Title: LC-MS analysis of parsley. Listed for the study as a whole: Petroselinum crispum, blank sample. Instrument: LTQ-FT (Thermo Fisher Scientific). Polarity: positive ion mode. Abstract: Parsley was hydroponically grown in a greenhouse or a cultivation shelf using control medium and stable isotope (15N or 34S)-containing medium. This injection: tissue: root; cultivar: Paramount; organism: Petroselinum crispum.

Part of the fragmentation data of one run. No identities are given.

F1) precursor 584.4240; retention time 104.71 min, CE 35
strong (>30%): 492.3287 565.5951 566.5096 567.4773
medium (5-30%): 167.0979 191.1210 193.1472 206.9476 221.0769 223.2086 225.2019 233.2231 256.9512 271.1788 273.1111 283.2160 293.1409 309.3508 323.2363 329.2883 349.2649 371.2217 381.1935 399.3630 412.3807 424.1721 461.4551 475.7542 477.7495 503.5208 517.4294 525.6617 535.0671 548.4050 551.9053 553.6135

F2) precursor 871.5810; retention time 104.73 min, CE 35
strong (>30%): 533.4662 593.4149
medium (5-30%): 592.5333

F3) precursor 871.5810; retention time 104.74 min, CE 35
strong (>30%): 533.3721 593.4247
medium (5-30%): 534.3687 592.5098 594.3765

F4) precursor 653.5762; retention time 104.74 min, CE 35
strong (>30%): 201.1350 383.3279 401.3301 635.2437
medium (5-30%): 214.9812 218.9422 233.0491 243.1954 271.0205 272.0403 273.1573 275.2272 299.0607 301.1177 323.2288 327.2243 389.0790 396.7899 407.1014 521.1990 567.0477 568.7895 593.2941 603.5162 604.3731 607.5467 609.0171 635.9533
weak (<5%): 207.0407 319.3893 387.6725 502.4039 589.6039 624.5883 625.2091 636.9212

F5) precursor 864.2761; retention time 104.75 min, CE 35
strong (>30%): 267.1397 281.1861 355.1863 356.2010 371.0317 429.0670 445.1002
medium (5-30%): 251.1273 282.3032 341.0534 371.8175 446.0799 503.0304 552.7122 577.0640 578.1507 806.1967 814.5762 815.1794 815.7811 846.8831
weak (<5%): 249.0183 297.0660 325.1068 342.1518 345.0228 430.1762 454.7559 472.4031 504.1675 520.2919 583.5454 621.4988 671.9545 764.6378 829.6000

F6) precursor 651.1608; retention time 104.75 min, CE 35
strong (>30%): 271.1666 519.1607
medium (5-30%): 433.0869 565.1768 593.4781 632.6619 633.7469
weak (<5%): 403.1887 475.3310 590.9029 591.5739 619.5558

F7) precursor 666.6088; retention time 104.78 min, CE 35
strong (>30%): 648.6033
medium (5-30%): 291.3477 325.3772 429.2203 461.3470 462.0604 541.1401 576.7797 590.4544 603.6426 605.7190 617.6010 631.2652
weak (<5%): 309.3250 336.2559 388.4295 393.4037 463.5316 465.4113 494.3802 533.0606 566.7005 569.0933 585.1946 598.1359 616.8149 621.5369 625.3765 628.0018 630.6269 649.2862

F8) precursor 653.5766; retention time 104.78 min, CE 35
strong (>30%): 271.0563 383.4532 635.6006
medium (5-30%): 187.1133 201.0677 215.1114 233.0667 272.1776 273.2363 333.2844 341.1874 345.3481 350.2697 355.3953 373.1030 384.9980 389.1308 401.3301 407.0258 410.2168 521.2047 533.4048 604.2172 634.8802
weak (<5%): 189.0540 219.0958 299.3745 325.3140 359.4375 369.2389 550.9929 579.2643 585.0082 592.5684 603.3132 607.6783

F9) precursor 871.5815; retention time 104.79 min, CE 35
strong (>30%): 533.3746 593.4146 594.3588
medium (5-30%): 534.4570 592.5441

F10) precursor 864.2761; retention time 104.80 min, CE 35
strong (>30%): 355.0666 371.0546
medium (5-30%): 251.0645 265.0156 267.0240 267.8702 269.0544 281.2015 325.1731 341.2544 356.1086 429.0539 430.1106 445.0079 472.7102 502.9958 503.9197 814.0637 814.9354 815.8159 846.9609 847.7645
weak (<5%): 249.0961 297.0092 445.9675 519.1123 519.9706 552.5727 553.6819 577.7842 675.2626 755.7062 807.6741

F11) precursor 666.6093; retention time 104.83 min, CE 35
strong (>30%): 648.6000
medium (5-30%): 372.3129 472.2495 517.2073 603.2815 610.2893 613.5861 617.5333 621.0915 635.2422
weak (<5%): 227.1087 330.9788 365.0870 392.3857 406.3630 441.4050 483.4874 493.4072 495.5242 518.5114 524.5877 550.3953 552.3403 553.4667 578.6691 582.3723 605.7831 636.2146 638.9325

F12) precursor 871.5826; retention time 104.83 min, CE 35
strong (>30%): 533.3677 593.4490
medium (5-30%): 534.4589 592.5676 594.4239

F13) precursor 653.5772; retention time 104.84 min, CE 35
strong (>30%): 383.3352 521.2903 635.6848
medium (5-30%): 187.0939 201.0513 229.1510 245.0909 256.8395 260.9492 271.2113 273.0400 319.3348 327.3168 333.3277 355.3707 369.3452 371.3130 373.3995 388.9835 401.3201 406.9228 410.4718 431.2449 443.5193 520.4924 577.6892 593.4777 621.6181 634.9935
weak (<5%): 389.6604 403.1086 442.2781 458.3029 567.0810 609.3912 625.4647

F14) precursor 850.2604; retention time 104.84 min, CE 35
strong (>30%): 355.0862 832.5776
medium (5-30%): 265.2315 281.1766 359.1674 375.1284 418.4185 429.1858 444.8403 475.4418 502.8080 505.9178 512.2890 540.5246 541.7271 557.1343 558.3630 627.5817 629.5671 672.0449 701.7164 769.8729 772.3741 783.8990 787.6302 790.8171 791.5331 801.6761 806.7202 807.8860 813.8973 815.0054

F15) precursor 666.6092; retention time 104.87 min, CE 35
strong (>30%): 617.3569 648.7534
medium (5-30%): 269.2158 357.2929 392.1021 399.2130 445.3821 576.4442 581.3024 599.4774 603.4347 605.5476 620.2527 630.2974 635.4822 647.8620 649.7508
weak (<5%): 285.1536 400.1251 412.6968 431.4122 561.4472 577.1430 620.9899

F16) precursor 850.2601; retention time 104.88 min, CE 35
strong (>30%): 281.0723 355.1677 371.0666 801.4738 805.2798 814.7313 815.7570 833.7198
medium (5-30%): 251.0881 267.2255 295.2820 342.0022 356.0385 405.4686 417.3882 428.8836 430.0125 446.3366 501.3989 519.9860 524.5490 546.6337 594.1058 623.2084 673.4120 708.3052 713.6938 723.7372 729.7674 737.4100 744.7390 766.4682 769.5509 798.1649 807.4346 832.8436

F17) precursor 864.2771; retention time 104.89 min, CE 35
strong (>30%): 281.1152 355.1690 356.1584 371.0100
medium (5-30%): 251.0007 267.1434 268.1495 282.0893 283.2289 324.9624 341.0939 342.1175 357.2286 372.0713 429.1630 430.1360 431.0869 444.8893 446.1061 473.7502 502.9867 504.0680 577.7236 815.7786 816.6932 847.8220
weak (<5%): 249.0089 251.9413 265.0989 299.0366 373.2636 415.9523 520.0942 523.5522 805.3373 822.7133

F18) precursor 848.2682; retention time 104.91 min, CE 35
strong (>30%): 281.1571 355.1945 814.7714
medium (5-30%): 266.9995 313.8640 339.0809 388.7870 401.0531 429.1298 445.0965 482.4807 486.4465 519.4263 527.2247 577.2526 578.8834 602.6779 616.2062 633.4278 659.6152 660.6595 661.4792 675.4828 677.9885 679.0046 691.7314 719.5944 748.7399 755.8589 769.5575 776.9775 784.1265 791.4611 801.6972 817.0845 832.8578

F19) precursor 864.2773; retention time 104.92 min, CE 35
strong (>30%): 281.1294 355.1635 356.2110 357.1478 371.1007 372.1299 429.1445
medium (5-30%): 251.1603 267.0667 282.1138 297.0115 327.0579 340.9587 342.1407 360.0182 373.0033 430.1772 445.2474 446.1016 503.9111 815.1752 815.9595 816.8662 819.3270
weak (<5%): 268.1685 269.0467 307.9796 325.1423 492.4907 610.9080 643.5372 676.9750 731.4944 744.2747 846.8241 848.5175

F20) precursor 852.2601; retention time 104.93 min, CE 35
strong (>30%): 311.3099 355.0162 356.1046 371.1282 428.8455 501.5186 505.7724 677.7558 735.6450 749.8247 807.7624 815.5152 834.4930
medium (5-30%): 267.1764 282.2358 296.9339 298.7997 431.0734 446.0820 489.2663 503.9199 551.0370 569.6498 589.0681 593.5866 594.9200 609.7767 615.1258 639.4351 686.9647 713.5812 770.3004 775.3607 788.5250 798.8498 816.5517

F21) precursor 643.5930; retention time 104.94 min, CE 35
strong (>30%): 371.9724 581.4164 583.3409 607.3798 624.9703 625.6789 626.4769
medium (5-30%): 207.0861 267.9361 300.3057 307.0320 308.2066 325.4025 335.3729 340.1498 347.3881 356.1280 372.8606 409.2935 444.8176 446.0110 469.0818 489.5682 497.4279 511.6564 552.5034 562.0176 567.4653 569.4645 573.0325 576.5653 585.7344 589.5466 594.3943 608.0430 615.2908

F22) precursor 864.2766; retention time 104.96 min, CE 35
strong (>30%): 281.2774 355.0850 356.1303
medium (5-30%): 267.1249 268.1295 269.0271 282.1120 296.9843 325.2700 327.1525 341.1201 342.1548 357.1564 370.9843 372.0174 428.9839 430.1933 431.1707 444.9697 446.0385 447.1872 502.9674 504.1442 504.9775 815.6854 816.5933
weak (<5%): 251.1883 282.9882 284.9861 298.1334 326.1588 343.0579 373.0944 473.4943 520.7734 847.7806

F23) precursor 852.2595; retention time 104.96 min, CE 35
strong (>30%): 281.2389 355.1196 445.9519 833.5690
medium (5-30%): 250.8835 326.2956 340.9147 342.1422 343.0205 355.7490 357.1276 362.1195 369.3070 418.8747 430.1990 479.4156 482.7792 502.8933 503.9717 506.8354 520.0794 561.5076 603.7657 610.5518 621.0961 625.4606 681.1237 696.5580 699.4756 735.9416 775.5862 793.2643 802.8882 805.4298 815.3179 816.8257

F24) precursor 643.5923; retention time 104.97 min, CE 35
strong (>30%): 222.1528 246.2160 335.6522 496.5120 585.3693 594.1224 611.4539 625.9106 626.5914
medium (5-30%): 204.9236 229.1244 244.3090 284.1232 292.1340 297.2426 331.1193 336.3064 356.1416 387.1194 434.2191 439.0027 447.4640 449.4235 463.3455 472.8760 501.4395 552.0146 573.2654 598.0878 612.5057 615.8999

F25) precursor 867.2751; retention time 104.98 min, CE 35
strong (>30%): 267.0565 281.1838 355.1473 356.0765 357.0492 373.0463 431.1078 446.4748 816.9938
medium (5-30%): 249.2492 251.1238 268.0902 282.1102 283.1017 297.0232 300.0569 325.1757 328.9937 341.0485 342.2401 343.2298 358.1446 371.0354 372.0485 429.1830 430.0753 445.1503 447.1912 504.3176 505.1301 506.1285 589.6903 799.5621 817.7475 848.7514 849.6415

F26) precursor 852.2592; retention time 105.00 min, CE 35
strong (>30%): 281.0326 355.1781 815.6323
medium (5-30%): 356.7318 369.2931 370.9649 373.4405 409.3127 411.1452 429.1387 429.9772 479.5455 513.5257 540.7073 556.3778 573.6172 576.2000 577.2469 577.9849 597.3262 636.4538 645.7257 719.5515 762.8096 768.1549 771.7025 784.7564 791.4899 805.6649 806.5086 819.3076 820.1285 833.5584

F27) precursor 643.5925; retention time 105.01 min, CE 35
strong (>30%): 383.3519 443.6877 511.4570 555.5441 565.0742 569.4772 583.5158 625.5386 626.4953
medium (5-30%): 222.9459 243.2316 280.8511 285.9979 340.2023 355.1206 395.2777 402.2038 411.0861 417.4796 441.0652 446.7111 471.4229 492.0057 493.2234 494.1246 501.2564 516.8377 518.0903 531.4232 575.5634 580.7576 587.1024 594.7628 597.6936 608.1734 624.8015

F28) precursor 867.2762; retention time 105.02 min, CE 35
strong (>30%): 281.1738 341.0522 355.1014 356.1454 357.1002 371.1064 445.1057 816.6324
medium (5-30%): 252.9748 267.0459 268.0385 269.0419 282.0251 283.2729 297.8754 326.1219 342.3355 343.1780 358.2021 372.1060 373.1081 374.0679 429.2085 430.0081 431.0706 432.2383 446.1912 447.0020 504.8718 578.9459 767.9843 799.5628 807.8083 817.6359 848.3737 849.3398

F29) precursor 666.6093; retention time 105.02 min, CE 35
strong (>30%): 563.5005 635.1523 649.1329
medium (5-30%): 253.1520 273.2053 277.8432 299.1879 382.6606 397.2181 439.2372 477.1783 520.3647 562.5203 564.5504 605.4968 608.1952 617.4966 618.6177 619.2495 633.3435 636.4959 650.3956 651.1014
weak (<5%): 200.1683 625.6193

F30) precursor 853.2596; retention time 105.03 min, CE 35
strong (>30%): 285.1603 347.1218 355.3052 356.2915 371.1202 416.2330 429.0978 431.3924 443.2675 447.1614 502.7245 505.1116 526.6719 528.7954 545.7146 568.2220 627.3868 657.5532 690.3342 749.1308 767.6904 771.6971 795.5239 816.3834 817.4080 832.6496 835.2379
medium (5-30%): 329.0660 432.1433 594.9627 623.4272 713.5929 720.5289 785.5894 792.9368
